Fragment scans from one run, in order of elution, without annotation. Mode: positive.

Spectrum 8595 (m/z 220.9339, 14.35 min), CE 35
<mz_values>90.976 173.461 69.383 180.260 59.533 179.278 97.921 213.145 64.215 123.183 163.418 87.344</mz_values>
<intensity_values>100 78 22 20 20 20 19 19 18 18 17 16</intensity_values>

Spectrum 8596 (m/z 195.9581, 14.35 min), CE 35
<mz_values>73.028 183.013 149.171 92.036 55.084 124.044 137.912</mz_values>
<intensity_values>100 66 60 57 57 57 57</intensity_values>

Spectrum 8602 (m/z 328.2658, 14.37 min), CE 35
<mz_values>98.984 93.036 75.026 117.072 89.059 283.175 162.013 216.765 112.848 253.861</mz_values>
<intensity_values>100 45 36 23 22 15 14 14 12 12</intensity_values>

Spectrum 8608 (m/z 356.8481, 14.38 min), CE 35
<mz_values>163.152 269.187 330.967 244.261 76.021</mz_values>
<intensity_values>100 93 93 91 83</intensity_values>

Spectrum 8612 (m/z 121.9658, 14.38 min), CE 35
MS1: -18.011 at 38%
<mz_values>80.049 93.057 62.929</mz_values>
<intensity_values>100 100 79</intensity_values>

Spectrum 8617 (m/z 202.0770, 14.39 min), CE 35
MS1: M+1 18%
<mz_values>202.077 173.462 173.454 107.816 102.499 69.728 85.783 80.123 76.517 84.642</mz_values>
<intensity_values>100 17 7 4 4 3 3 3 3 3</intensity_values>

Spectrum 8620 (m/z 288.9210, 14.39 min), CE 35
<mz_values>57.070 237.907 171.137 90.976 84.959 203.861 175.907 129.902 186.799 166.008</mz_values>
<intensity_values>100 93 90 70 38 35 29 29 27 26</intensity_values>

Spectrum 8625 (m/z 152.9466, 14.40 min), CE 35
<mz_values>130.016 102.021 88.990 107.000 150.145 146.813</mz_values>
<intensity_values>100 90 60 55 51 45</intensity_values>

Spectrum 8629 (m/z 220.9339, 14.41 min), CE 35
<mz_values>173.462 90.976 62.442 62.440 109.507 168.376 107.231 151.527 53.372 146.669 102.716 109.511 70.865 67.873 113.373 71.184 84.990 66.787</mz_values>
<intensity_values>100 96 28 27 27 27 26 25 25 25 24 24 24 23 23 23 23 22</intensity_values>

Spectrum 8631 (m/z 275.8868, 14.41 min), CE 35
<mz_values>243.298 88.111 58.918 134.159 64.992 90.055 149.029</mz_values>
<intensity_values>100 84 81 76 68 65 64</intensity_values>

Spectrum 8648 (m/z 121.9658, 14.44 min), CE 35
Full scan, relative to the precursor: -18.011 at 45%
<mz_values>80.049 62.929 94.065 93.057 105.069 112.053</mz_values>
<intensity_values>100 93 84 74 56 40</intensity_values>

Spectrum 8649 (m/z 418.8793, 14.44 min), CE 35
<mz_values>149.023 90.976 71.085 85.101 316.139 263.266 182.135 397.926 248.744 129.936 313.148</mz_values>
<intensity_values>100 44 43 35 32 31 30 29 26 26 26</intensity_values>

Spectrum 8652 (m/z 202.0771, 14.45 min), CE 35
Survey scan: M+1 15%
<mz_values>202.077 173.456 173.465 126.223 67.728 56.529 56.667 61.923 189.906 67.513 81.790</mz_values>
<intensity_values>100 7 5 3 3 3 3 3 3 3 3</intensity_values>

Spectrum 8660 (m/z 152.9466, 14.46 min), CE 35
<mz_values>107.000 108.044 102.021 112.006 126.054</mz_values>
<intensity_values>100 70 62 43 42</intensity_values>

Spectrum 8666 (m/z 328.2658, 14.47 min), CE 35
<mz_values>98.984 93.036 75.026 89.059 117.073 144.823 237.746 187.171 83.944 280.846 243.756 198.165 197.839</mz_values>
<intensity_values>100 56 43 36 25 18 16 16 15 15 15 15 14</intensity_values>

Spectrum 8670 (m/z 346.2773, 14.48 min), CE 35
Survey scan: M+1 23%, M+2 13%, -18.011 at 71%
<mz_values>304.230 93.036 75.026 117.072 286.219 88.035 93.982 139.941 97.053</mz_values>
<intensity_values>100 93 60 40 35 21 16 16 15</intensity_values>

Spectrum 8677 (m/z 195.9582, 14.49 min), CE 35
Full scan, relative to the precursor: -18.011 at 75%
<mz_values>147.357 147.365 173.461 147.347 147.375 147.329 147.384 60.851 147.339 169.615 59.422 192.557 70.046 70.143 130.038 58.550 106.952 82.604</mz_values>
<intensity_values>100 97 92 79 60 53 49 48 45 44 41 41 40 40 39 39 38 38</intensity_values>

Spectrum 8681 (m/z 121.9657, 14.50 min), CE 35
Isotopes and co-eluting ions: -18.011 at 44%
<mz_values>62.929 80.049 93.057 94.065 105.070</mz_values>
<intensity_values>100 93 83 69 54</intensity_values>

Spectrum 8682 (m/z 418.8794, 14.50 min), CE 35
<mz_values>149.023 90.976 282.904 85.101 392.295 155.071 85.042 415.699 297.155 160.869 217.061 211.898</mz_values>
<intensity_values>100 48 33 30 28 27 26 25 25 23 23 23</intensity_values>

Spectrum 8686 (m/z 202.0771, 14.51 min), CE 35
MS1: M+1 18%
<mz_values>202.077 173.460 128.180 64.475 79.483 175.496 52.063 63.697 70.160 97.586 93.728 72.303 88.229</mz_values>
<intensity_values>100 12 3 3 3 3 3 3 3 3 3 3 3</intensity_values>

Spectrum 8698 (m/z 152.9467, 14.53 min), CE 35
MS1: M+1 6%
<mz_values>108.044 130.016 102.021 107.000 108.876 72.090</mz_values>
<intensity_values>100 86 77 58 50 49</intensity_values>

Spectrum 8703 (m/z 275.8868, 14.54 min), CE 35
<mz_values>173.461 248.900 84.959 98.468 244.474 87.639 61.350 147.362 71.544 173.753 87.419</mz_values>
<intensity_values>100 68 50 38 33 33 32 31 30 30 30</intensity_values>

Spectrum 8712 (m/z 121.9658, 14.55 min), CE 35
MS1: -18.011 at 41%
<mz_values>94.065 93.057 79.041 62.929 54.019 52.005</mz_values>
<intensity_values>100 93 65 53 47 46</intensity_values>

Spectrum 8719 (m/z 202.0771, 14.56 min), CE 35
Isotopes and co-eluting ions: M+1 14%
<mz_values>202.077 102.091 180.991 79.991</mz_values>
<intensity_values>100 5 4 3</intensity_values>

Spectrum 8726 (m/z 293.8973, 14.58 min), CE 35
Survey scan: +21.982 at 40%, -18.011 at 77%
<mz_values>147.352 173.463 147.343 147.361 147.379 147.370 108.317 286.846 147.335 58.867 106.419 89.318 69.640 147.387</mz_values>
<intensity_values>100 95 80 78 62 54 51 49 46 45 44 42 41 40</intensity_values>

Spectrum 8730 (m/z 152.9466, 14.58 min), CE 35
<mz_values>102.022 107.000 138.070 73.986</mz_values>
<intensity_values>100 86 71 60</intensity_values>

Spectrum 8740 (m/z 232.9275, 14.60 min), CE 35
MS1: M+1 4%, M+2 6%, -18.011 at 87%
<mz_values>197.043 116.021 156.084 90.937</mz_values>
<intensity_values>100 100 81 76</intensity_values>

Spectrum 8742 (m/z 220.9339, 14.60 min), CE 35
<mz_values>90.976 146.061 66.946 59.049</mz_values>
<intensity_values>100 31 24 24</intensity_values>

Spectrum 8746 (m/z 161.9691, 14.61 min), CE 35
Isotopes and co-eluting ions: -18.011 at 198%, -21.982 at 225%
<mz_values>99.481 131.466 126.905 126.265 64.674 75.860 97.770 62.068 56.700 51.033</mz_values>
<intensity_values>100 97 91 85 85 84 83 83 80 76</intensity_values>

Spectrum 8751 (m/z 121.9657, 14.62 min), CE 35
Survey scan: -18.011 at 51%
<mz_values>94.065 62.929 80.049 78.082 103.874</mz_values>
<intensity_values>100 79 76 68 60</intensity_values>

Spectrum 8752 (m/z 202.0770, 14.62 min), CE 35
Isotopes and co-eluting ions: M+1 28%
<mz_values>202.077 159.088 106.045 80.090 54.970</mz_values>
<intensity_values>100 4 4 3 3</intensity_values>

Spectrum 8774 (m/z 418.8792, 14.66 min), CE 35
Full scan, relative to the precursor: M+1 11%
<mz_values>149.023 71.085 386.152 292.757 224.267 121.984</mz_values>
<intensity_values>100 55 26 25 25 21</intensity_values>

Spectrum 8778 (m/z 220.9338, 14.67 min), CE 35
<mz_values>90.976 128.159 156.999 160.875 56.964 53.991</mz_values>
<intensity_values>100 31 30 29 28 27</intensity_values>

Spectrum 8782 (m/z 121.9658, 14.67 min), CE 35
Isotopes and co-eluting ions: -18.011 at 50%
<mz_values>62.929 94.065 93.057</mz_values>
<intensity_values>100 64 51</intensity_values>

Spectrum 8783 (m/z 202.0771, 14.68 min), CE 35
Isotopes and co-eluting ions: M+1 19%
<mz_values>202.077 68.097 184.800 116.014 101.049 62.941 63.014</mz_values>
<intensity_values>100 3 3 3 3 3 3</intensity_values>

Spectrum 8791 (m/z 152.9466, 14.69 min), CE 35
<mz_values>108.044 88.990 130.016 91.079</mz_values>
<intensity_values>100 74 56 48</intensity_values>

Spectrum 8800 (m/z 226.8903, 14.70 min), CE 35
<mz_values>100.111 208.911 75.961 100.024 163.002</mz_values>
<intensity_values>100 44 42 41 41</intensity_values>

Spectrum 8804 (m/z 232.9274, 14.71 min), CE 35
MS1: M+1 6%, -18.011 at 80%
<mz_values>173.460 73.619 71.777 102.432 53.640 90.547 102.427 71.583 67.041</mz_values>
<intensity_values>100 43 41 39 38 38 34 34 34</intensity_values>

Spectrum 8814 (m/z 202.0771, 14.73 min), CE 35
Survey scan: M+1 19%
<mz_values>202.077 196.814 168.951 78.966 198.871 105.042 140.115 52.035 83.923</mz_values>
<intensity_values>100 3 3 3 3 3 3 3 3</intensity_values>

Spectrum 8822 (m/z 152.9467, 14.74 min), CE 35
<mz_values>108.044 130.016 107.000 80.049 79.931 59.090 51.001</mz_values>
<intensity_values>100 96 79 57 57 53 50</intensity_values>

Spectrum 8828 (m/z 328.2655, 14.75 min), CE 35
<mz_values>98.984 93.036 75.026 117.073 130.163 172.866 304.231 157.090 69.977 133.086 210.847</mz_values>
<intensity_values>100 49 33 30 17 17 16 15 14 14 13</intensity_values>

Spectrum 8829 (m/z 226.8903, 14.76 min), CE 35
<mz_values>100.112 109.058 165.859 152.971 113.054 205.780 54.056</mz_values>
<intensity_values>100 26 25 24 23 22 21</intensity_values>

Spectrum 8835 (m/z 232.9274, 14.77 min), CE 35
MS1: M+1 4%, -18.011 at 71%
<mz_values>120.971 188.101 221.101 89.885</mz_values>
<intensity_values>100 98 97 88</intensity_values>

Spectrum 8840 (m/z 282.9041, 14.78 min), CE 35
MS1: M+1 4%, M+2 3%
<mz_values>133.085 89.059 271.793 191.857 64.902 117.067 149.095 86.007 192.105</mz_values>
<intensity_values>100 71 54 51 51 49 47 43 42</intensity_values>

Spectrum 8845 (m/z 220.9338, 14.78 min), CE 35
<mz_values>90.976 117.158 167.209 104.097 171.139</mz_values>
<intensity_values>100 26 23 22 22</intensity_values>

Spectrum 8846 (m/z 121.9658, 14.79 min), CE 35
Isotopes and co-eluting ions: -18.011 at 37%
<mz_values>62.929 121.966 93.057 94.065 85.941 51.968</mz_values>
<intensity_values>100 76 75 70 51 49</intensity_values>

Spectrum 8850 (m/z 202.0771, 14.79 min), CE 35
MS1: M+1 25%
<mz_values>202.077 102.091 135.929 70.977 80.028 106.886 81.867 87.889</mz_values>
<intensity_values>100 4 3 3 3 3 3 3</intensity_values>

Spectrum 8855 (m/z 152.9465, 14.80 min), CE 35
<mz_values>107.001 130.017 108.044 126.055 102.022 84.940 70.916</mz_values>
<intensity_values>100 67 65 53 52 46 41</intensity_values>

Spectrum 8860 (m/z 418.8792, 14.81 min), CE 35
<mz_values>149.023 282.904 90.976 148.961 266.292 197.186 71.085 104.897 322.960 113.094 241.290 130.965</mz_values>
<intensity_values>100 38 29 21 21 20 20 19 18 17 17 15</intensity_values>

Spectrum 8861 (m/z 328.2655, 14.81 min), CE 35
<mz_values>98.984 93.036 75.026 117.072 73.028 325.750 162.210 257.273 257.255 99.090</mz_values>
<intensity_values>100 68 53 44 22 20 17 15 15 15</intensity_values>

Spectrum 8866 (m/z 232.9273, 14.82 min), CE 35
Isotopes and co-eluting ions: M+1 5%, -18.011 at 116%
<mz_values>163.992 80.012 57.990 127.944</mz_values>
<intensity_values>100 96 85 77</intensity_values>

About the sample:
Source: Homo sapiens
Mass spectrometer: Obitrap ID-X Tribrid
Study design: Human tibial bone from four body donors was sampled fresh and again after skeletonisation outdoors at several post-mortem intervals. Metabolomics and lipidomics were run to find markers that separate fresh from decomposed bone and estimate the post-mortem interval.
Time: 2-10 days (fresh, pre-placement)
Decomposition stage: Fresh
Method: HILIC, positive ESI, metabolomics
Clinical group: deceased body donor
Material: tibial bone
Title: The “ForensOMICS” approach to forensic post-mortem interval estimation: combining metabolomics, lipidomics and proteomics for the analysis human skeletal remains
